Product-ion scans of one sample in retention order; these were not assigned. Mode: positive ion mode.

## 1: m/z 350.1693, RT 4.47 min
70.0640;10000 74.0578;3477 112.0845;5869 116.0684;4424
120.0757;3164 170.9250;6865 173.0315;3604 214.9124;5518
217.1317;6890 228.0105;3804 252.0207;8081 253.1118;7202
275.9250;4302 275.9944;7139 287.8477;8848 291.8672;5796
303.9363;6602 333.1300;1957

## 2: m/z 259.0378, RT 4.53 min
51.9386;1174 56.9641;607 65.9648;1019 67.9809;2134
70.9431;952 86.0594;1399 91.0526;1108 112.0375;795
121.0618;608 127.9559;1282 137.8766;663 144.0116;1357
144.9923;1028 152.8962;931 164.8724;4041 165.9719;963
174.0208;10000 184.8586;699

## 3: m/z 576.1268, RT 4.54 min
136.0770;5600 175.0318;6496 209.8783;5070 312.7291;3301
318.0014;6771 323.0343;6995 355.0596;7874 423.8635;6942
425.0593;2995 430.9869;7753 431.9339;5262 471.1650;10000
499.5605;7673 516.0742;4339 517.0643;6744 545.1478;3826
556.2698;4188 567.1732;4437

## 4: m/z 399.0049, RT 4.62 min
129.0542;9678 172.9208;3987 197.1664;4792 215.0760;4497
221.0879;4297 242.9598;7642 252.9660;9141 255.0060;5337
261.9897;9673 286.1509;5073 286.9544;4619 339.7901;6436
353.9952;5962 357.1709;10000 358.1696;4888 367.0506;5483
390.1645;9043 399.0103;7334

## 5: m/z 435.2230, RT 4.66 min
70.0657;9038 116.0722;2490 120.0800;4871 170.0876;2443
186.1219;2170 191.0985;6313 217.1345;10000 233.1003;2059
303.0576;2469 308.1968;2281 309.0813;2318 322.1481;2842
329.9087;3245 338.1394;2634 346.1744;2430 369.1854;2139
417.1327;2646 418.2211;4780

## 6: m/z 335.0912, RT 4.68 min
111.9740;1029 116.0677;567 170.0441;968 189.0437;5508
190.0430;633 202.0876;553 203.0576;1197 233.0692;10000
245.0963;537 247.0870;988 255.1147;977 261.0793;1335
277.0976;1982 290.0573;1301 291.0949;1869 303.1418;2450
317.0883;1539 317.1118;575

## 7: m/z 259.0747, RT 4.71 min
43.0546;3499 84.9379;1454 85.0275;2281 93.9725;1049
97.9897;1941 124.0383;3149 145.0186;2314 158.0744;1109
164.8725;10000 166.0513;3931 167.8541;969 169.8632;3523
171.0204;2876 172.8625;2155 181.0238;1362 185.0377;4014
186.8610;1801 240.9429;1978

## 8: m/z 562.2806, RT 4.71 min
104.0539;9170 110.0717;7056 120.0813;8081 126.0573;9907
129.1012;6514 332.9836;5513 351.1723;4712 443.0500;7573
447.2096;10000 455.7223;7422 456.2237;8594 480.1576;4790
493.7401;8784 496.2438;5840 505.9163;7456 510.2559;4937
532.2228;7275 546.7699;7427

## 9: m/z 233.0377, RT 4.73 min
56.9665;4563 84.9589;5283 85.0748;822 95.0589;3857
100.9911;9062 125.9349;715 127.8622;3237 145.0168;9614
147.9075;1169 153.0280;9326 169.0247;7192 170.0923;1345
184.9309;10000 186.9264;1858 187.1221;6724 189.0438;1492
213.0405;2068

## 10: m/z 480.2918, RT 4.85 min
109.0637;1182 166.0590;1301 197.0979;831 225.0970;10000
226.1038;2013 235.1220;1000 283.1088;2233 293.1661;1334
324.1158;2015 336.1664;1752 338.1801;2231 340.1602;1024
365.7247;898 395.2000;3179 399.1682;1071 463.2607;1317
470.5631;2681 480.2881;1577

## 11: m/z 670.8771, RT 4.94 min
105.0687;2110 130.0845;1320 199.0679;1164 216.0957;1631
257.1624;1445 259.1803;672 333.1805;2348 346.0117;685
399.6690;1251 495.0719;1111 559.2854;888 575.3048;1942
597.7552;759 629.8921;789 640.3334;756 656.3495;2049
657.6934;1401 670.8729;10000

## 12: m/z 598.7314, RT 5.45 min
70.0643;3301 215.1243;4553 322.0723;2700 339.1833;6631
346.1221;6992 403.1997;3845 481.1244;8169 503.1711;4060
528.2558;7842 535.2542;9746 554.7121;4558 562.9764;10000
563.0487;3503 569.2053;2546 571.2656;2478 572.2386;2556
589.7095;2678 592.9607;2852

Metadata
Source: Homo sapiens
Acquired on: 6545 Q-TOF LC/MS
Dose: 5 uL injection
Method: reversed-phase LC
Study: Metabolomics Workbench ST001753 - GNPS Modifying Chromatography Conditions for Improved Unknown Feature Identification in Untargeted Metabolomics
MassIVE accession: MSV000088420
